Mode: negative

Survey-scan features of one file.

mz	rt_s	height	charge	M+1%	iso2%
178.976	4	6.1e0	-	-	-
496.742	4	5.1e0	-	-	-
101.942	4	4.1e0	-	-	-
469.796	6	8.1e0	-	-	-
118.992	7	9.1e0	-	-	-
172.876	7	5.1e0	-	-	-
263.869	7	7.1e0	-	-	-
160.889	7	4.5e0	-	-	-
206.969	9	2.1e1	-	-	-
186.867	9	2.0e0	-	-	-
128.934	9	3.0e0	-	-	-
150.914	10	6.1e0	-	-	-
160.885	11	6.1e0	-	-	-
164.892	12	5.1e0	-	-	-
182.967	12	2.0e0	-	-	-
172.892	12	2.0e0	-	-	-
156.900	12	7.1e0	-	-	-
150.918	12	6.1e0	-	-	-
539.720	13	2.0e0	-	-	-
101.946	13	4.1e0	-	-	-
162.978	14	1.2e1	-	-	-
385.809	14	3.0e0	-	-	-
132.875	14	3.0e0	-	-	-
146.943	15	1.8e1	-	-	-
323.899	15	3.9e0	-	-	-
190.927	15	2.0e1	-	-	-
178.839	17	5.1e0	-	-	-
114.943	17	3.0e0	-	-	-
103.921	18	1.4e1	-	-	-
210.943	18	4.3e0	-	-	-
116.927	19	2.0e1	-	-	-
105.934	19	3.0e0	-	-	-
146.939	20	1.4e1	-	-	-
262.861	20	1.1e1	-	-	-
156.891	20	5.1e0	-	-	-
188.856	20	2.0e0	-	-	-
102.951	21	2.5e1	-	-	-
316.876	21	4.1e0	-	-	-
162.980	22	1.3e1	-	-	-
469.796	23	8.6e0	-	-	-
100.935	23	4.1e0	-	-	-
180.971	23	3.0e0	-	-	-
128.926	24	6.1e0	-	-	-
542.705	24	4.1e0	-	-	-
118.992	25	8.9e0	-	-	-
172.864	25	5.1e0	-	-	-
190.927	25	2.1e1	-	-	-
116.930	25	1.9e1	-	-	-
178.980	25	1.5e1	-	-	-
174.960	25	3.0e0	-	-	-
263.864	26	8.1e0	-	-	-
150.918	26	5.1e0	-	-	-
102.948	27	2.5e1	-	-	-
174.873	27	8.1e0	-	-	-
165.900	27	4.1e0	-	-	-
115.920	27	5.1e0	-	-	-
156.896	28	8.1e0	-	-	-
134.990	28	1.4e1	-	-	-
152.907	28	9.2e0	-	-	-
150.913	28	7.1e0	-	-	-
206.978	29	2.1e1	-	-	-
190.930	29	1.9e1	-	-	-
173.871	30	1.6e1	-	-	-
183.014	30	1.3e1	-	-	-
102.948	30	2.2e1	-	-	-
178.973	30	1.2e1	-	-	-
116.927	31	2.6e1	-	-	-
100.926	31	3.4e0	-	-	-
148.893	32	2.0e0	-	-	-
142.899	32	4.1e0	-	-	-
145.933	34	1.0e1	-	-	-
218.874	35	1.2e1	-	-	-
152.913	35	5.1e0	-	-	-
146.937	35	2.3e1	-	-	-
128.929	35	6.1e0	-	-	-
134.866	35	4.4e0	-	-	-
172.862	35	2.0e0	-	-	-
102.951	36	3.0e1	-	-	-
118.994	36	7.2e0	-	-	-
469.789	36	7.1e0	-	-	-
117.934	36	6.5e0	-	-	-
180.905	36	6.1e0	-	-	-
173.869	37	1.0e1	-	-	-
475.800	37	3.0e0	-	-	-
101.939	37	6.4e0	-	-	-
156.937	38	2.0e0	-	-	-
142.903	39	3.0e0	-	-	-
162.984	39	1.3e1	-	-	-
294.835	39	4.1e0	-	-	-
421.755	39	3.0e0	-	-	-
103.922	40	1.2e1	-	-	-
183.018	40	1.5e1	-	-	-
749.835	43	4.3e1	-	-	-
733.863	43	3.1e1	-	-	-
1120.773	43	2.7e1	-	-	-
779.791	43	2.2e1	-	-	-
427.928	43	2.9e1	-	-	-
228.972	43	2.8e1	-	-	-
434.878	43	2.7e1	-	-	-
772.795	43	2.5e1	-	-	-
793.800	43	1.3e1	-	-	-
892.793	44	3.4e1	-	-	-
890.814	44	3.3e1	-	-	-
420.895	44	3.8e1	-	-	-
216.971	44	1.8e1	-	-	-
229.970	45	2.1e1	-	-	-
118.965	45	1.8e1	-	-	-
124.985	53	2.8e1	-	-	-
748.876	53	6.1e0	-	-	-
153.999	54	2.7e1	-	-	-
299.032	54	3.9e1	-	-	-
542.705	54	3.0e1	-	-	-
214.890	54	1.2e1	-	-	-
644.034	55	3.5e1	-	-	-
137.919	56	3.0e1	-	-	-
224.071	57	4.3e1	-	-	-
129.022	57	4.1e1	-	-	-
662.100	57	4.2e1	-	-	-
493.000	57	4.1e1	-	-	-
161.044	57	3.7e1	-	-	-
579.997	57	3.5e1	-	-	-
117.018	57	2.9e1	-	-	-
211.903	58	3.4e1	-	-	-
165.910	58	4.1e1	-	-	-
798.023	58	3.9e1	-	-	-
775.010	58	2.0e1	-	-	-
195.906	59	3.1e1	-	-	-
224.808	59	3.0e1	-	-	-
107.996	59	2.0e1	-	-	-
748.895	59	3.7e1	-	-	-
750.889	59	2.1e1	-	-	-
306.068	60	1.9e1	-	-	-
764.855	60	1.7e1	-	-	-
738.925	60	3.7e1	-	-	-
504.744	60	2.7e1	-	-	-
549.058	60	2.4e1	-	-	-
168.891	60	1.1e1	-	-	-
286.806	61	3.4e1	-	-	-
162.842	61	1.5e1	-	-	-
288.812	61	1.1e1	-	-	-
424.026	62	3.1e1	-	-	-
493.010	62	2.4e1	-	-	-
384.779	62	2.1e1	-	-	-
186.862	62	1.8e1	-	-	-
725.908	62	1.3e1	-	-	-
101.022	62	1.2e1	-	-	-
444.852	62	1.1e1	-	-	-
457.020	62	9.5e0	-	-	-
700.971	63	3.8e1	-	-	-
112.986	63	2.3e1	-	-	-
145.012	64	1.5e1	-	-	-
688.981	64	6.1e0	-	-	-
173.008	64	3.3e1	-	-	-
549.046	64	1.8e1	-	-	-
814.930	64	9.1e0	-	-	-
423.036	65	3.0e1	-	-	-
168.893	65	1.4e1	-	-	-
323.032	65	3.1e1	-	-	-
167.888	65	9.1e0	-	-	-
152.900	66	2.0e1	-	-	-
128.032	66	7.8e0	-	-	-
224.875	67	1.3e1	-	-	-
504.157	67	1.2e1	-	-	-
107.995	67	4.2e0	-	-	-
134.866	67	1.4e1	-	-	-
261.078	67	1.0e1	-	-	-
116.929	68	2.0e1	-	-	-
112.990	69	2.4e1	-	-	-
606.087	69	2.0e1	-	-	-
173.012	70	2.7e1	-	-	-
137.011	71	4.1e1	-	-	-
111.009	71	1.0e1	-	-	-
401.950	71	1.7e1	-	-	-
567.069	71	1.4e1	-	-	-
381.980	71	1.0e1	-	-	-
330.042	71	8.1e0	-	-	-
135.029	71	7.1e0	-	-	-
345.030	72	1.6e1	-	-	-
129.018	73	1.4e1	-	-	-
315.000	73	1.3e1	-	-	-
593.902	73	8.1e0	-	-	-
572.024	74	2.8e1	-	-	-
326.916	74	2.0e1	-	-	-
183.020	74	1.4e1	-	-	-
101.026	74	7.1e0	-	-	-
116.933	74	2.0e1	-	-	-
128.032	74	1.9e1	-	-	-
325.906	74	1.8e1	-	-	-
233.930	74	1.0e1	-	-	-
173.011	75	2.5e1	-	-	-
160.893	75	6.1e0	-	-	-
457.959	75	2.6e1	-	-	-
620.010	75	1.5e1	-	-	-
540.901	75	1.3e1	-	-	-
892.925	75	1.3e1	-	-	-
820.982	76	8.1e0	-	-	-
341.115	77	2.8e1	-	-	-
602.984	77	1.9e1	-	-	-
288.066	77	1.6e1	-	-	-
431.956	77	1.2e1	-	-	-
687.075	77	9.1e0	-	-	-
152.896	78	2.7e1	-	-	-
137.008	79	4.1e1	-	-	-
821.999	79	2.2e1	-	-	-
803.043	79	2.1e1	-	-	-
477.978	79	1.5e1	-	-	-
1002.181	79	1.7e1	-	-	-
891.910	79	1.5e1	-	-	-
822.141	79	6.7e0	-	-	-
210.086	80	1.4e1	-	-	-
734.076	80	1.3e1	-	-	-
544.868	80	1.1e1	-	-	-
160.007	80	7.1e0	-	-	-
720.027	80	2.7e1	-	-	-
116.927	80	1.7e1	-	-	-
410.943	81	2.9e1	-	-	-
666.085	81	1.7e1	-	-	-
890.949	81	3.2e1	-	-	-
1114.989	81	1.0e1	-	-	-
893.143	81	8.1e0	-	-	-
840.935	81	8.0e0	-	-	-
852.970	82	1.8e1	-	-	-
247.845	82	1.8e1	-	-	-
734.076	82	1.3e1	-	-	-
101.028	82	8.1e0	-	-	-
290.990	82	2.8e1	-	-	-
546.860	82	2.1e1	1	48	-
346.819	82	2.0e1	-	-	-
286.809	82	1.3e1	-	-	-
1168.997	82	6.1e0	-	-	-
1134.017	83	3.7e1	-	-	-
742.036	83	3.2e1	-	-	-
1100.062	83	2.6e1	-	-	-
767.978	83	2.6e1	-	-	-
765.981	83	1.8e1	-	-	-
1527.012	83	1.1e1	-	-	-
1098.053	83	1.1e1	-	-	-
145.051	83	1.0e1	-	-	-
1155.007	83	2.4e1	-	-	-
1056.125	83	2.2e1	-	-	-
758.754	83	1.1e1	-	-	-
1054.164	83	9.1e0	-	-	-
428.946	84	3.9e1	-	-	-
1153.003	84	3.7e1	-	-	-
1133.028	84	3.3e1	-	-	-
508.907	84	3.6e1	-	-	-
357.760	84	3.2e1	-	-	-
792.951	84	1.2e1	-	-	-
152.900	85	2.4e1	-	-	-
1048.123	85	1.4e1	-	-	-
1128.039	85	1.3e1	-	-	-
1079.050	85	2.6e1	-	-	-
1692.274	85	2.1e1	-	-	-
1439.094	85	1.4e1	-	-	-
510.912	85	1.2e1	-	-	-
566.063	85	1.0e1	-	-	-
428.952	86	4.2e1	-	-	-
1080.060	86	3.0e1	-	-	-
1175.050	86	2.1e1	-	-	-
183.016	86	1.5e1	-	-	-
1405.182	86	7.7e0	-	-	-
226.880	86	1.9e1	-	-	-
858.949	86	7.1e0	-	-	-
1690.274	87	3.3e1	-	-	-
1056.157	87	2.5e1	-	-	-
540.900	87	2.4e1	-	-	-
891.183	87	1.6e1	-	-	-
554.933	87	3.3e1	-	-	-
721.033	87	3.1e1	-	-	-
230.959	87	1.7e1	-	-	-
459.953	87	1.7e1	-	-	-
494.965	87	1.3e1	-	-	-
689.072	88	4.3e1	-	-	-
816.990	88	3.4e1	-	-	-
760.017	88	3.1e1	-	-	-
1023.113	88	2.3e1	-	-	-
1424.134	88	2.3e1	-	-	-
160.009	88	2.2e1	-	-	-
763.050	88	2.1e1	-	-	-
1083.048	88	1.2e1	-	-	-
664.077	88	9.7e0	-	-	-
143.047	88	4.5e1	-	-	-
179.046	88	3.6e1	-	-	-
455.993	88	2.6e1	-	-	-
651.121	88	2.1e1	-	-	-
669.083	88	1.6e1	-	-	-
1063.065	88	1.5e1	-	-	-
820.194	88	8.1e0	-	-	-
764.050	89	2.5e1	-	-	-
354.067	89	2.5e1	-	-	-
241.001	89	1.3e1	-	-	-
184.865	89	8.1e0	-	-	-
687.101	89	3.2e1	-	-	-
1048.130	89	1.9e1	-	-	-
818.977	89	1.6e1	-	-	-
135.056	89	1.0e1	-	-	-
689.063	90	3.3e1	-	-	-
1028.134	90	3.2e1	-	-	-
179.048	90	2.5e1	-	-	-
691.998	90	1.9e1	-	-	-
890.943	90	1.5e1	-	-	-
422.037	90	1.5e1	-	-	-
1133.997	90	1.3e1	-	-	-
608.850	90	9.1e0	-	-	-
430.963	91	1.3e1	-	-	-
431.955	91	6.1e0	-	-	-
1059.110	91	2.9e1	-	-	-
970.183	91	2.3e1	-	-	-
152.896	92	2.8e1	-	-	-
210.903	92	9.6e0	-	-	-
357.349	92	1.6e1	-	-	-
811.964	92	1.3e1	-	-	-
111.009	93	3.4e1	-	-	-
357.036	93	8.5e0	-	-	-
616.976	93	8.4e0	-	-	-
588.020	93	2.6e1	-	-	-
540.906	93	2.0e1	-	-	-
413.951	93	1.3e1	-	-	-
523.013	94	4.2e1	-	-	-
195.977	94	3.0e1	-	-	-
807.944	94	2.3e1	-	-	-
640.937	94	1.8e1	-	-	-
128.035	94	7.1e0	-	-	-
602.960	94	3.6e1	-	-	-
762.123	94	1.5e1	-	-	-
247.839	95	2.8e1	-	-	-
400.006	95	2.2e1	-	-	-
546.865	95	1.8e1	-	-	-
330.980	95	1.6e1	-	-	-
809.933	95	1.4e1	-	-	-
441.978	95	1.2e1	-	-	-
251.905	95	2.0e1	-	-	-
1166.985	95	1.8e1	-	-	-
504.912	95	1.1e1	-	-	-
115.923	95	6.4e0	-	-	-
691.025	96	4.4e1	-	-	-
606.881	96	3.4e1	-	-	-
184.868	96	1.8e1	-	-	-
163.057	96	1.2e1	-	-	-
1526.994	96	2.2e1	-	-	-
1330.208	96	1.3e1	-	-	-
760.016	97	2.2e1	-	-	-
638.109	97	2.0e1	-	-	-
971.189	97	1.3e1	-	-	-
1117.055	97	1.1e1	-	-	-
871.955	97	1.7e1	-	-	-
378.006	97	1.4e1	-	-	-
611.874	97	7.1e0	-	-	-
180.001	98	3.8e1	-	-	-
869.940	98	3.3e1	-	-	-
152.896	98	3.1e1	-	-	-
116.931	98	1.9e1	-	-	-
744.028	98	1.9e1	-	-	-
774.977	98	4.1e1	-	-	-
773.980	98	4.1e1	-	-	-
1128.017	98	3.9e1	-	-	-
1226.980	98	2.2e1	-	-	-
145.050	98	1.8e1	-	-	-
766.975	98	1.6e1	-	-	-
1511.025	98	1.5e1	-	-	-
163.988	98	1.3e1	-	-	-
1024.165	99	3.9e1	-	-	-
1116.057	99	3.7e1	-	-	-
388.046	99	1.5e1	-	-	-
1488.049	99	1.5e1	-	-	-
1127.012	99	1.8e1	-	-	-
390.010	99	1.3e1	-	-	-
610.913	99	1.2e1	-	-	-
850.930	100	3.8e1	-	-	-
849.932	100	3.8e1	-	-	-
168.890	100	2.4e1	-	-	-
1140.017	100	1.9e1	-	-	-
836.983	100	1.6e1	-	-	-
1530.052	100	1.2e1	-	-	-
1154.001	100	3.3e1	-	-	-
765.979	100	3.0e1	-	-	-
250.856	100	1.8e1	-	-	-
1142.035	100	1.3e1	-	-	-
360.344	100	9.2e0	-	-	-
195.977	101	4.0e1	-	-	-
520.083	101	2.9e1	-	-	-
606.878	101	2.8e1	-	-	-
638.112	101	2.4e1	-	-	-
1098.100	101	2.2e1	-	-	-
1489.058	101	1.5e1	-	-	-
1511.059	101	1.1e1	-	-	-
869.956	101	3.5e1	-	-	-
226.877	101	2.1e1	-	-	-
744.013	101	1.7e1	-	-	-
1128.029	102	3.9e1	-	-	-
260.021	102	3.0e1	-	-	-
452.952	102	2.2e1	-	-	-
509.911	102	1.6e1	-	-	-
508.918	102	3.5e1	-	-	-
970.168	102	2.7e1	-	-	-
359.231	102	2.4e1	-	-	-
811.956	102	1.6e1	-	-	-
778.972	103	2.1e1	-	-	-
660.787	103	1.3e1	-	-	-
1154.978	103	1.3e1	-	-	-
